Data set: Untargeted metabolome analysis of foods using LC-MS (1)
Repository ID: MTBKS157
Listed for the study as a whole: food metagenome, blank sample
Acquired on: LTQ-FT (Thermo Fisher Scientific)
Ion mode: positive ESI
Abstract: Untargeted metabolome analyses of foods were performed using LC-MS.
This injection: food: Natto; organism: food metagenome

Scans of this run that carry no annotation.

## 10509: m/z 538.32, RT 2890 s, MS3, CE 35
169.101,0.050 196.942,0.202 324.509,0.112 328.179,1.000 378.971,0.039 407.376,0.205 518.654,0.059 520.560,0.363

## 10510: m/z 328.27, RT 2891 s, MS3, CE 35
107.144,1.000 197.123,0.284

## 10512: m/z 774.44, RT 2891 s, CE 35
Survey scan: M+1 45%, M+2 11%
475.158,0.121 476.152,0.025 588.246,1.000 589.233,0.272

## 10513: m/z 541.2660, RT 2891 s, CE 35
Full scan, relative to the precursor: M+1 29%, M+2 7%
313.236,0.146 330.188,0.237 348.262,0.490 359.222,0.170 376.211,1.000 410.066,0.125 428.234,0.128 477.324,0.340 505.190,0.135 523.225,0.356

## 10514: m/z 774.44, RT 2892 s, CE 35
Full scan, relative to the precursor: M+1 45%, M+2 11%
475.380,0.116 476.150,0.071 477.226,0.104 562.377,0.042 588.498,0.309 589.352,0.579 590.402,1.000 687.344,0.053 704.770,0.050 758.473,0.070

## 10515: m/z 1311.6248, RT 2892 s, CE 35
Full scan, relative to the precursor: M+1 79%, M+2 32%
1002.988,0.418 1109.172,0.465 1182.020,0.764 1246.465,0.569 1248.579,0.809 1268.666,0.540 1271.987,0.673 1294.378,0.450 1295.005,1.000 1296.226,0.350

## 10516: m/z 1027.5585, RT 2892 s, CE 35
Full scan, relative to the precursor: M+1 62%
465.216,0.021 563.410,0.069 815.487,1.000 823.539,0.023 1009.500,0.026

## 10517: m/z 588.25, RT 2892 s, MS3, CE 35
360.200,0.081 457.163,0.103 473.426,0.025 475.214,1.000 484.873,0.021 489.225,0.047 542.203,0.025 543.327,0.120 560.381,0.200 570.426,0.137

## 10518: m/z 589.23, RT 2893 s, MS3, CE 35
458.158,0.147 474.559,0.069 475.254,0.762 476.156,1.000 543.273,0.103 544.233,0.079 560.438,0.208 561.425,0.267 570.453,0.193 571.446,0.205

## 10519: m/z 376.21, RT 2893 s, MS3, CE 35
263.098,0.044 330.148,1.000 331.122,0.083 348.200,0.349 358.047,0.250 359.251,0.140

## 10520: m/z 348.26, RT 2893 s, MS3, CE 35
119.880,0.069 188.162,0.229 216.195,0.022 229.179,0.076 234.282,0.078 235.154,0.367 292.294,0.033 302.364,0.035 331.217,1.000

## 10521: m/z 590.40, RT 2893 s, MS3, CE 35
431.265,0.056 449.431,0.051 458.989,0.101 475.366,0.239 476.209,0.380 477.198,1.000 544.330,0.148 545.400,0.123 562.390,0.247 572.200,0.284

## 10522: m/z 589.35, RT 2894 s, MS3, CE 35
343.098,0.102 361.346,0.065 441.930,0.045 474.065,0.209 476.293,1.000 543.306,0.117 561.411,0.049 570.987,0.123

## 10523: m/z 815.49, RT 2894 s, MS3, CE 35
261.016,0.109 323.265,0.340 351.273,1.000 465.288,0.743 514.406,0.082 611.425,0.344 629.565,0.214 718.475,0.293 728.457,0.164 797.613,0.122

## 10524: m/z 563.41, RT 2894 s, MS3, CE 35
168.956,0.040 256.290,0.083 323.047,0.164 351.261,0.718 432.481,0.118 450.159,1.000 466.496,0.059 474.186,0.072 535.484,0.649 545.761,0.063

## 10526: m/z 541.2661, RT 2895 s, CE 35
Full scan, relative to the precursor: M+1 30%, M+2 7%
313.273,0.159 330.169,0.220 348.323,0.556 358.049,0.129 359.201,0.145 376.208,1.000 410.073,0.132 477.279,0.325 505.287,0.166 523.247,0.398

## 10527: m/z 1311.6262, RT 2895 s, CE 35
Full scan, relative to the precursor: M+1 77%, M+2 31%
794.699,0.453 898.715,0.408 933.117,0.361 1065.554,0.347 1146.532,0.636 1161.647,0.424 1175.134,0.378 1226.822,0.434 1257.741,1.000 1271.250,0.344

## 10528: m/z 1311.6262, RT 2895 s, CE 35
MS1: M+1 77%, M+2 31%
729.535,0.356 1002.719,0.441 1128.299,0.440 1156.589,0.334 1181.763,0.494 1224.637,0.499 1240.559,0.728 1271.395,0.431 1294.167,0.923 1295.240,1.000

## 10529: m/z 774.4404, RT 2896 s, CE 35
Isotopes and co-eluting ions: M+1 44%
475.412,0.061 476.405,0.051 477.192,0.073 532.332,0.031 562.419,0.038 588.144,0.126 589.391,0.586 590.273,1.000 663.383,0.029 758.430,0.037

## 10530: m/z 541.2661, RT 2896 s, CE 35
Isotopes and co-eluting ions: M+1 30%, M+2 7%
313.200,0.122 330.201,0.211 348.187,0.421 359.126,0.122 376.129,1.000 377.262,0.175 411.268,0.331 477.268,0.242 523.217,0.386 524.395,0.233

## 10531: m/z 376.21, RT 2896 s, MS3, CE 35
120.001,0.024 263.000,0.027 330.176,1.000 331.151,0.085 348.190,0.226 358.001,0.308 359.236,0.190

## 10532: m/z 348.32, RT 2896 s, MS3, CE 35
120.042,0.134 188.187,0.248 229.105,0.076 234.178,0.113 235.151,0.360 263.009,0.022 302.087,0.027 330.060,0.041 331.291,1.000

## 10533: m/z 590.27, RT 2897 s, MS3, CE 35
212.806,0.714 276.527,0.730 476.190,1.000 544.235,0.361 561.581,0.790

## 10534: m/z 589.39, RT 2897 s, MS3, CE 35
361.180,0.044 458.261,0.046 475.299,0.396 476.245,1.000 490.271,0.057 543.368,0.070 544.451,0.056 560.669,0.049 561.444,0.238 571.374,0.205

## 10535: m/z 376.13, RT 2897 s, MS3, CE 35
263.101,0.029 313.331,0.024 330.157,1.000 331.177,0.045 348.310,0.337 358.039,0.219 359.193,0.192

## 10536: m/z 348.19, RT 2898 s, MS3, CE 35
120.019,0.088 183.063,0.037 188.131,0.168 229.091,0.055 234.223,0.076 235.153,0.356 263.295,0.025 292.144,0.029 330.119,0.061 331.180,1.000

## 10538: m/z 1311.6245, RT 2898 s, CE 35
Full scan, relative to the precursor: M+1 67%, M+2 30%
455.559,0.348 622.317,0.312 888.649,0.353 1081.204,0.645 1141.221,0.389 1143.858,0.397 1171.682,0.381 1181.166,1.000 1188.908,0.323 1205.435,0.316

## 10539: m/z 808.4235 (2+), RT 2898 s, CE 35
383.337,0.440 403.276,0.430 482.871,0.301 538.503,0.317 609.325,0.547 642.516,0.375 643.438,0.542 674.747,1.000 789.615,0.349 819.579,0.447

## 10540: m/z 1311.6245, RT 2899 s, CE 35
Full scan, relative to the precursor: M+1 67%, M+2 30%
1066.780,0.660 1108.136,0.386 1123.594,0.356 1130.901,0.311 1182.112,1.000 1220.680,0.266 1266.482,0.250 1275.799,0.318 1276.661,0.320 1294.043,0.804

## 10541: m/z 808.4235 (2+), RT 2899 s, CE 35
529.730,0.244 530.723,0.266 562.344,0.295 648.175,0.246 677.410,0.442 761.569,0.290 762.333,0.381 776.201,0.244 790.339,1.000 799.519,0.406

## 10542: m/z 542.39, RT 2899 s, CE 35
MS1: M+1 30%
330.159,0.234 340.206,0.312 348.191,0.406 359.126,0.212 376.167,1.000 377.287,0.363 411.188,0.898 477.296,0.232 523.262,0.402 524.362,0.545

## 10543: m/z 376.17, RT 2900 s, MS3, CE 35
263.017,0.020 330.162,1.000 331.084,0.102 348.174,0.283 358.113,0.319 359.198,0.174

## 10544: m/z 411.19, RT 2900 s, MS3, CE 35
227.186,0.059 253.014,0.036 298.067,0.601 340.254,0.159 365.140,0.068 366.223,0.140 383.155,1.000 393.154,0.049

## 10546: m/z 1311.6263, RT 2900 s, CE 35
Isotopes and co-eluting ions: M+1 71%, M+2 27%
849.866,0.429 872.732,0.530 1013.165,0.442 1118.004,0.702 1121.763,0.475 1125.114,0.342 1181.088,1.000 1181.699,0.798 1229.281,0.445 1292.895,0.460

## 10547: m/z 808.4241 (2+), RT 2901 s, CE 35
323.467,0.477 397.397,0.486 497.426,0.533 514.328,0.550 563.223,0.556 677.518,1.000 719.369,0.701 746.458,0.364 766.268,0.587 987.646,0.357

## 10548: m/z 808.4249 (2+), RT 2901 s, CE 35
601.263,0.211 676.371,0.385 677.359,0.312 732.283,0.287 733.356,0.200 763.566,0.271 789.260,0.325 790.419,0.395 874.444,0.205 987.405,1.000

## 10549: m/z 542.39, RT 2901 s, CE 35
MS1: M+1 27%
227.065,0.162 316.229,0.197 340.153,0.326 348.224,0.152 349.288,0.149 376.177,0.381 377.247,0.378 383.257,0.178 411.196,1.000 524.296,0.564

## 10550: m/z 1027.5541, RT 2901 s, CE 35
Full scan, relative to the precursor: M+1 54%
563.477,0.077 630.449,0.025 749.529,0.027 815.467,1.000 823.622,0.021 896.058,0.024

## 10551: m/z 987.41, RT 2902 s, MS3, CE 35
561.309,0.110 563.460,0.133 770.118,0.133 798.294,0.156 823.310,0.115 853.559,0.147 857.620,0.215 952.350,0.153 969.254,0.274 970.486,1.000

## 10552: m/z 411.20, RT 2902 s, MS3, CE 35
253.097,0.078 298.101,0.678 322.406,0.051 324.607,0.022 326.172,0.047 340.113,0.137 365.141,0.045 366.267,0.071 383.216,1.000 393.272,0.024

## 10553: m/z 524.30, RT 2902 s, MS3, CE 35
298.120,0.105 358.260,0.052 383.340,0.064 410.510,0.121 411.284,1.000 477.722,0.082 478.397,0.481 479.303,0.115 496.273,0.544 506.312,0.288

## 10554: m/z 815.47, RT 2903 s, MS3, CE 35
254.290,0.062 260.975,0.156 323.254,0.269 351.208,1.000 465.210,0.744 583.404,0.274 611.399,0.115 629.482,0.290 718.432,0.416 728.340,0.121

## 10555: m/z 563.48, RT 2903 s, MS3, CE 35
252.282,0.239 307.511,0.141 323.272,0.129 351.318,0.130 450.333,0.351 464.218,0.059 466.383,0.085 519.381,0.059 535.410,1.000 545.414,0.086

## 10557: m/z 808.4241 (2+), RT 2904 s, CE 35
629.498,0.156 676.266,0.298 677.375,0.188 732.285,0.287 733.443,0.193 789.413,0.351 790.526,0.302 954.569,0.196 987.407,1.000 1337.650,0.155

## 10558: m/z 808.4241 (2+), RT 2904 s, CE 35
360.458,0.506 379.273,0.472 385.522,0.441 677.444,0.765 719.438,0.814 746.657,1.000 764.127,0.487 791.627,0.747 990.606,0.568 1077.720,0.477

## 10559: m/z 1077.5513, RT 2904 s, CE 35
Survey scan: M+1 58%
777.523,0.397 912.403,0.367 930.621,0.403 946.122,0.869 962.579,0.543 963.435,0.336 984.582,0.328 1059.447,1.000 1060.425,0.720 1063.022,0.310

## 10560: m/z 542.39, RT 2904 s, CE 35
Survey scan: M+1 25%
330.205,0.175 340.180,0.236 348.228,0.394 359.170,0.217 376.192,1.000 377.206,0.327 383.157,0.192 411.186,0.823 523.235,0.389 524.266,0.468

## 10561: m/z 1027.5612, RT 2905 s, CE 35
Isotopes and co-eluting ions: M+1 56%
465.288,0.030 563.451,0.053 629.432,0.037 631.377,0.033 749.489,0.064 815.457,1.000 823.443,0.022 1009.372,0.021

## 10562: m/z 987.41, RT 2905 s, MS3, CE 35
669.042,0.244 712.204,0.140 744.474,0.145 758.323,0.149 778.462,0.129 812.433,0.112 873.528,0.101 924.746,0.179 934.049,0.091 970.266,1.000

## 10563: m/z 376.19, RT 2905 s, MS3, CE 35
263.131,0.032 330.163,1.000 331.186,0.033 348.257,0.417 358.034,0.254 359.151,0.285

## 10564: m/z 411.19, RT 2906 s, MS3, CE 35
227.128,0.044 253.242,0.031 264.035,0.046 298.045,0.953 326.227,0.026 340.293,0.148 365.147,0.112 366.237,0.117 383.223,1.000 393.185,0.122

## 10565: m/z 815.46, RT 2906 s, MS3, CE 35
261.016,0.148 323.004,0.865 351.185,1.000 465.223,0.663 512.339,0.216 564.064,0.126 611.712,0.430 629.558,0.111 718.361,0.176 728.203,0.346

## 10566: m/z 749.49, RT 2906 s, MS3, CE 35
264.222,0.377 351.337,0.762 493.427,0.294 498.417,0.125 636.538,0.378 650.446,0.237 663.720,0.087 721.520,1.000 731.889,0.427

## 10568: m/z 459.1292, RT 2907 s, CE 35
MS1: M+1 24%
255.087,1.000

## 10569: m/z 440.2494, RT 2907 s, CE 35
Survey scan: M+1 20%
162.850,0.119 225.099,0.084 243.036,0.104 258.890,0.425 272.924,0.137 276.901,0.132 295.052,1.000 312.992,0.067 404.673,0.079 431.661,0.058

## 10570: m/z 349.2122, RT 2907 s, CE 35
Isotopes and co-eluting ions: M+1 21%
172.073,0.028 190.056,1.000 303.152,0.075 331.197,0.060

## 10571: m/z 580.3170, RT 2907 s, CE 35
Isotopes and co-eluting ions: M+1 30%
205.103,0.058 227.053,0.100 318.244,0.052 329.185,0.137 354.256,1.000 374.194,0.240 403.224,0.114 431.173,0.364 534.273,0.086 562.295,0.274

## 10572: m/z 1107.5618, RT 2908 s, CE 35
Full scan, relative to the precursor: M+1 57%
844.431,0.211 888.514,0.204 906.428,0.293 941.433,0.249 957.557,0.264 958.414,0.253 975.492,1.000 976.442,0.605 1088.509,0.672 1089.489,0.838

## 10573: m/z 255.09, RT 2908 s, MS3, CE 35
136.917,0.466 144.996,0.101 149.136,0.029 165.226,0.025 184.908,0.042 199.038,1.000 209.032,0.040 211.098,0.044 227.123,0.546 237.109,0.213

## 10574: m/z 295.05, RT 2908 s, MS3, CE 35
126.931,0.077 132.728,0.093 145.038,0.226 154.385,0.080 162.850,0.352 216.829,0.226 223.072,0.079 240.542,0.237 258.857,1.000 276.996,0.721
